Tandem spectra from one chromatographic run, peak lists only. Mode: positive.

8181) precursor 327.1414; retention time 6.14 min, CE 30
s (>20%)	285.2969 284.2946
m (5-20%)	219.8266 174.0683 152.8205

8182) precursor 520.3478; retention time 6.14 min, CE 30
s (>20%)	484.3021 347.1836 147.0137 97.0643 88.1118

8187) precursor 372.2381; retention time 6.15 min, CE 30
s (>20%)	235.5853 152.4241 88.1118 76.9876
m (5-20%)	90.4090

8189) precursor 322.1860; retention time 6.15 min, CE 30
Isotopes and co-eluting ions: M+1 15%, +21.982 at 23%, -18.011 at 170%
s (>20%)	211.5211 113.1165 79.4669 65.9748

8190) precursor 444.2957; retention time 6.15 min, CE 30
s (>20%)	439.1947 163.2021 102.1276 90.0046 88.1121 83.9188 59.0604 57.0191

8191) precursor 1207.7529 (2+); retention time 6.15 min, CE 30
s (>20%)	1207.7526 298.2025 285.1824 216.1230 202.1084 166.1593
m (5-20%)	2117.3069 2116.3232 1266.7823 1100.7083 533.3379 499.2982 485.2872 217.1260

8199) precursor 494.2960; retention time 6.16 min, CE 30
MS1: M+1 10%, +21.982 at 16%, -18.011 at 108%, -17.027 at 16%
s (>20%)	124.1306 89.8961 74.0966 59.0602

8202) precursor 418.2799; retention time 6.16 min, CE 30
s (>20%)	303.3391 284.0680 136.8211 88.1121

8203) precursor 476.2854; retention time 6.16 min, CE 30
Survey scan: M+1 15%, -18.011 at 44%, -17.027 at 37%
s (>20%)	211.0324 189.0022 88.1121 79.0265 74.0961 62.9066

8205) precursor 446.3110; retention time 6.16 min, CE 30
s (>20%)	311.9519 118.7137 102.1276 88.1119
m (5-20%)	147.3280

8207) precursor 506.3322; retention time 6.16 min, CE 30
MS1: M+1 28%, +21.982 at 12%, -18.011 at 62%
s (>20%)	291.9120 246.4428 88.6136 88.1119
m (5-20%)	415.5414 294.4503 133.1929 125.2668 58.3637 57.3356

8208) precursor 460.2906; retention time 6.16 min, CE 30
s (>20%)	383.3130 332.8820 228.8363 185.2118 159.0654 119.0854 107.9282 102.1277 97.0649 88.1121 74.0963 71.0286 67.0051 59.0601

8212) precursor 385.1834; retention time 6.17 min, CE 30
s (>20%)	137.1657 123.0417 109.0644 104.0153 88.1121 63.0825

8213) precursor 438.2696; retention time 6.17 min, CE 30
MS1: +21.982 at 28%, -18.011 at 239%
s (>20%)	359.0318 239.1483 214.9424 209.7914 133.0851

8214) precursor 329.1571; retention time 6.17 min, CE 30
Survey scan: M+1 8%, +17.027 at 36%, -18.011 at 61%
s (>20%)	329.1586 144.9704 59.0606 56.9694

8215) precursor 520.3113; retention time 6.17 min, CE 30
s (>20%)	137.9757 123.1173 97.0648 88.1122 73.0902 59.0604

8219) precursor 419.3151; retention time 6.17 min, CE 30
s (>20%)	149.0229 88.1120 86.0849 85.1011 71.0854 59.0603 57.0699

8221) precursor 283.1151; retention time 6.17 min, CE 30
s (>20%)	283.1151 153.8509 97.0651 96.0411 57.9850

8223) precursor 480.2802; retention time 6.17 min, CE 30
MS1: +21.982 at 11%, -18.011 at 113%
s (>20%)	326.0589 263.7683 141.0177 105.8799 90.9585 88.1120 71.0993

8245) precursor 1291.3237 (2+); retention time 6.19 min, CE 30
s (>20%)	1291.3322 285.1804 216.1230 202.1076 184.1693
m (5-20%)	2399.4800 1141.2330 901.5873 782.4808 499.2981 485.2891 385.2695 367.2599 298.2018

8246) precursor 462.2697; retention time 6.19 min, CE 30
s (>20%)	340.1230 242.1014 113.0594 102.1276 97.0645 88.1121

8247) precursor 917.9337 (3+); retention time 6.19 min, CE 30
s (>20%)	917.9382
m (5-20%)	1434.9037 884.5777 817.8754 817.5394 817.2029 759.4965 618.4153 617.9090 517.3577 476.3170 385.2709 285.1820 202.1078

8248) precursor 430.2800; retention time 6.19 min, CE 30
s (>20%)	181.1752 136.1012 88.1121 59.0604

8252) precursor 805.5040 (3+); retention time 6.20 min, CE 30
s (>20%)	1058.6593 805.5004 533.3339 216.1229 202.1067 184.0732
m (5-20%)	1265.7675 1059.1599 1058.1531 982.5870 533.8391 485.2866 285.1808 166.1595

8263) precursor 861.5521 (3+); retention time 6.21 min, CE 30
s (>20%)	861.5578 216.1229 184.1693
m (5-20%)	1151.7411 1143.2290 790.1793 768.4648 568.3633 567.3619 485.2856 476.3147 285.1817 284.1853 202.1074

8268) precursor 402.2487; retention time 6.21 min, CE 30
s (>20%)	350.1285 176.9650 129.0763 123.1172 88.1118 59.0603

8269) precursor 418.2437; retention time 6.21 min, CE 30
s (>20%)	229.6901 99.0442 88.1122 79.2800 59.0605 58.3944

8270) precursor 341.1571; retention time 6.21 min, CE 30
s (>20%)	341.1555 158.8707 153.8433 142.9812 86.9314

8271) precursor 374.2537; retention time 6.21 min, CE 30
s (>20%)	180.1145 172.1861 144.9404 100.9082 88.1122 74.0964 59.0603

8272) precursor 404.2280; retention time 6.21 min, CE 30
s (>20%)	123.0809 113.0601 97.0648 88.1119

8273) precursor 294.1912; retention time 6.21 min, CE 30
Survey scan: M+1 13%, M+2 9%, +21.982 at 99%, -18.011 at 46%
s (>20%)	240.8088 187.7564 119.8035

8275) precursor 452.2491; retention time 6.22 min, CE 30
s (>20%)	311.9076 88.1115 71.0632 59.0604

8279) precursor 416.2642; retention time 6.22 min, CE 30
s (>20%)	150.1829 96.9523 88.1120 74.0966 59.0603

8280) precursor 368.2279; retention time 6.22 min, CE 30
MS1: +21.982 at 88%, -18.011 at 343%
s (>20%)	192.6173 121.1011 95.4646 92.3658 90.7868 86.9418 80.6884 74.9909 69.7316 57.8808

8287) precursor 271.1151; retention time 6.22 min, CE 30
s (>20%)	187.9764 158.0225 122.1278 51.6943

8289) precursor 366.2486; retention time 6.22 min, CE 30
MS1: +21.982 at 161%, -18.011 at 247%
s (>20%)	323.7693 272.0481 156.3593 105.7784 94.4959 74.6838 72.0225 69.3564 63.6559 52.6487

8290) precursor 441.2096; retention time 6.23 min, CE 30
s (>20%)	441.2070 347.9248 137.0574 102.0919 71.8961 59.0603

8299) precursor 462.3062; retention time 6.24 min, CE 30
s (>20%)	347.3486 169.0843 103.0266 99.0441 97.0649 88.1121 59.0604

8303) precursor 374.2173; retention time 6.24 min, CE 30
s (>20%)	355.6933 169.0850 118.1227 88.1118 74.0964 59.0605

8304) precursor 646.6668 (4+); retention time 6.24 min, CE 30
s (>20%)	646.6638 476.3181 334.7290 285.1840 216.1233 202.1075
m (5-20%)	601.3936 593.3885 592.8892 485.2827 473.3005 375.7721 325.7219 284.6834

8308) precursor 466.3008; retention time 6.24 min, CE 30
s (>20%)	256.8530 133.6096 123.5512 99.0438 91.3755 71.3858 66.7643 62.3999 60.5188

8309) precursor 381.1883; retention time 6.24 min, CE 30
s (>20%)	381.1904 274.1537 146.0415 129.9144

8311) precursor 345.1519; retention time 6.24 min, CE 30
s (>20%)	228.9085 197.0774 137.0578 123.0409 88.1120 59.0602 51.8982

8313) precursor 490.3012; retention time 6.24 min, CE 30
s (>20%)	304.8357 242.8242 106.9392 88.1121 59.0604

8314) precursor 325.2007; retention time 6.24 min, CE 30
s (>20%)	123.0807 100.8788 82.0545

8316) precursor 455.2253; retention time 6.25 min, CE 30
s (>20%)	275.9008 267.1228 123.0420 59.0602 54.0209

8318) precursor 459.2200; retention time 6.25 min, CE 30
s (>20%)	449.5604 183.0631 155.6569 137.0576 105.3856 84.8040 80.4609 71.8187 60.3537 59.0605

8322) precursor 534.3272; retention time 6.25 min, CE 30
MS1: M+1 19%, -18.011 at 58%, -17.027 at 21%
s (>20%)	281.1991 181.1490 137.0572 101.0092 99.0436 88.1115 59.0604

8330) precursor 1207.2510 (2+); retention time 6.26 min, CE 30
s (>20%)	1207.2552 298.2010 216.1229
m (5-20%)	2116.3057 999.6404 782.4777 581.3797 499.3015 485.2875 367.2589 285.1811 284.1861 202.1074 166.1587

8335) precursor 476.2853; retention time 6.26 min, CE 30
s (>20%)	350.6708 346.3918 247.1734 99.0439 88.1121 59.0604

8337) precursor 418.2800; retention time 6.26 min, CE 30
s (>20%)	330.7474 190.7766 114.0107 88.1121 86.9697 59.0603

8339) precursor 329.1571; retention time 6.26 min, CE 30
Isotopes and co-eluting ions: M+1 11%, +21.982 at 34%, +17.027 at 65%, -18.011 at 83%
s (>20%)	329.1579 206.7561 152.0690 137.0574

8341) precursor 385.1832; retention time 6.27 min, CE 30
s (>20%)	385.1823 127.1341 123.0421 97.0646 95.0855 88.1118

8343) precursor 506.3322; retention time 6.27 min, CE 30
s (>20%)	147.8073 88.1118 59.0603
m (5-20%)	471.7707

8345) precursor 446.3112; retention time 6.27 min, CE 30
s (>20%)	197.0781 134.0903 102.1275 88.1120 59.0602

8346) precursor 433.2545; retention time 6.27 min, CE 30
s (>20%)	88.1120 59.0603
m (5-20%)	266.0251 115.9047

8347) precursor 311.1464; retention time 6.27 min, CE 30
s (>20%)	311.1491 179.6421 158.7112 95.0855

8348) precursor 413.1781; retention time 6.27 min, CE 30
s (>20%)	301.1423 213.8558 189.0159 123.0427 59.0605

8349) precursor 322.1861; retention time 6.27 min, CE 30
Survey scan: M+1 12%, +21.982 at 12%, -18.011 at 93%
s (>20%)	150.5588 112.0333 110.8230 60.2035 52.4128

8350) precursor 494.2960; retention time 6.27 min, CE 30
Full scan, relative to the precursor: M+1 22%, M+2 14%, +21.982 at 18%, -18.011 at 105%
s (>20%)	459.8295 97.0650 88.1118 60.0329 59.0605

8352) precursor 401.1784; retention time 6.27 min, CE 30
s (>20%)	139.3472 122.9760 85.3060 71.9407 70.3812 59.0604 57.8279

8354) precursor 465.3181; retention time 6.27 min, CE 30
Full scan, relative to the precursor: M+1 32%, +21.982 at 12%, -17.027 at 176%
s (>20%)	465.3217 383.3122 377.3814 138.1698 101.1217 59.0604

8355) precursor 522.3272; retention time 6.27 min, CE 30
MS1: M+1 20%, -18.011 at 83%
s (>20%)	115.0753 88.1122 59.0604 56.9928

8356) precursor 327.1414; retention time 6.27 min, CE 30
s (>20%)	243.3459 201.7006 179.7750 150.7824 104.2148 89.0439 80.1570

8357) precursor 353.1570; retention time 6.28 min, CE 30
s (>20%)	353.1582 265.1407 209.0791 193.0842 123.0803 101.0019 97.0649

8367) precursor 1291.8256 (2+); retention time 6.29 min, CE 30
s (>20%)	1291.8282 184.1700
m (5-20%)	1434.9209 1184.7848 1084.2289 568.3581 499.2976 467.3503 367.2595 298.2018 285.1808 216.1234 202.1079 193.1986

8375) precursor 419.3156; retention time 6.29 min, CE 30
s (>20%)	149.0238 123.0419 85.1011 71.0855 59.0603 57.0699

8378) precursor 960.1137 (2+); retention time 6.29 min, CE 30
s (>20%)	943.1258 942.6247 942.1243 166.1588
m (5-20%)	1720.0746 1719.0840 1718.1111 1701.0509 1416.9067 943.6352 385.2701 367.2590 284.1869 202.1077

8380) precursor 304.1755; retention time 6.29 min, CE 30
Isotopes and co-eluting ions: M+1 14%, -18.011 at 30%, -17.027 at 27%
s (>20%)	202.1731 190.2373 175.8954 126.1661 116.8445

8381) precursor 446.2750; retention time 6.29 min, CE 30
s (>20%)	114.6500 88.1123 69.1044 59.9330 59.0604

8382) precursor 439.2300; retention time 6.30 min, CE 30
s (>20%)	210.0634 177.0569 89.0592 59.0604 57.0668

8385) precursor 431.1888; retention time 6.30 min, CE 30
s (>20%)	403.6577 209.0783 123.0423 119.1241 88.1119 79.8789 59.0603

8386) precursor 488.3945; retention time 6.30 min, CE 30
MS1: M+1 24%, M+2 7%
s (>20%)	454.8772 415.1758 165.9951 145.9599 102.1276 88.1120 59.0603

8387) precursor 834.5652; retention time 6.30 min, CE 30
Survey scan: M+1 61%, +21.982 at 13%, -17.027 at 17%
s (>20%)	184.0732
w (<5%)	834.5603

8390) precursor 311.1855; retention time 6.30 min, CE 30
s (>20%)	123.0425 109.1016 93.0703 67.0863

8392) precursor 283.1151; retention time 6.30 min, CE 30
s (>20%)	261.8248 123.0802 59.9434

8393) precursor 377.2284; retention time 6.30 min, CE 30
s (>20%)	102.0426 59.0602
m (5-20%)	76.1993

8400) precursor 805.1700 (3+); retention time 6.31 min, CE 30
s (>20%)	805.1714 216.1227 184.0732
m (5-20%)	982.5817 768.4656 734.1336 733.7912 733.4609 533.8365 426.2737 298.2011 285.1826 202.1075 166.1592

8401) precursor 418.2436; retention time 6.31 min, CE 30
s (>20%)	153.0897 102.1278 88.1120 74.0963

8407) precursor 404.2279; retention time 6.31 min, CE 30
s (>20%)	190.8295 99.0439 88.1118 52.0224

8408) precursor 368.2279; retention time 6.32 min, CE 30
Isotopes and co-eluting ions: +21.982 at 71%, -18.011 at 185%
s (>20%)	316.1300 209.0808 193.9335 145.1233 136.9403

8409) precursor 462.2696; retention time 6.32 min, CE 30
s (>20%)	407.3513 329.7958 159.0656 149.0954 123.0800 102.1277 99.0438 88.1121

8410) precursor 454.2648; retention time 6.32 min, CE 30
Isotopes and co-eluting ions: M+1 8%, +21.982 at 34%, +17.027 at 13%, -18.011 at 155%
s (>20%)	451.0704 415.1725 393.1918 88.1123 59.0605 58.9238

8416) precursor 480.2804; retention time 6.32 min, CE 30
s (>20%)	297.7384 272.9389 270.0818 222.1117 170.9050 92.9062 90.1147 88.1119 59.0600

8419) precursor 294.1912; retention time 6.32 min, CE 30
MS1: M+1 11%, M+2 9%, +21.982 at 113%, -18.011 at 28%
s (>20%)	191.8436 106.0095 82.0816 58.8166

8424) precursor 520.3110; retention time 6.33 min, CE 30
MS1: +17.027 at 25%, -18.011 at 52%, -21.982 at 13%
s (>20%)	123.0801 102.1274 88.1120 57.9432 57.0029

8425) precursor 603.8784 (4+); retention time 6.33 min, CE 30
s (>20%)	1503.4031 775.4761 764.8165 568.0446 499.9893 284.6846 216.1237 173.3056 170.0301

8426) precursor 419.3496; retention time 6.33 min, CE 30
s (>20%)	308.9786 124.9652 65.9667 59.0604

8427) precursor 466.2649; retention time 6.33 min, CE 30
s (>20%)	267.2686 244.7264 99.0440 88.1118 55.0470

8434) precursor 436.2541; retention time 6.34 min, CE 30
s (>20%)	167.0343 149.0233
m (5-20%)	373.6831 293.8325 71.0855

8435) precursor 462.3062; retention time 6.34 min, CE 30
s (>20%)	458.9372 102.1278 88.1120 59.0605

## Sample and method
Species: Caenorhabditis elegans
Instrument: Thermo Orbitrap ID-X Tribrid
Sample: medium: NGM plates with OP50, 51 mM NaCl; time: day 1 adult; material: whole worms (day 1 adults); genotype: osm-8(dr170) mutant; method: positive mode lipidomics, C18; chromatography: Reversed phase; Thermo Accucore Vanquish C18+ UHPLC (100 x 2.1mm, 1.5um)
Title: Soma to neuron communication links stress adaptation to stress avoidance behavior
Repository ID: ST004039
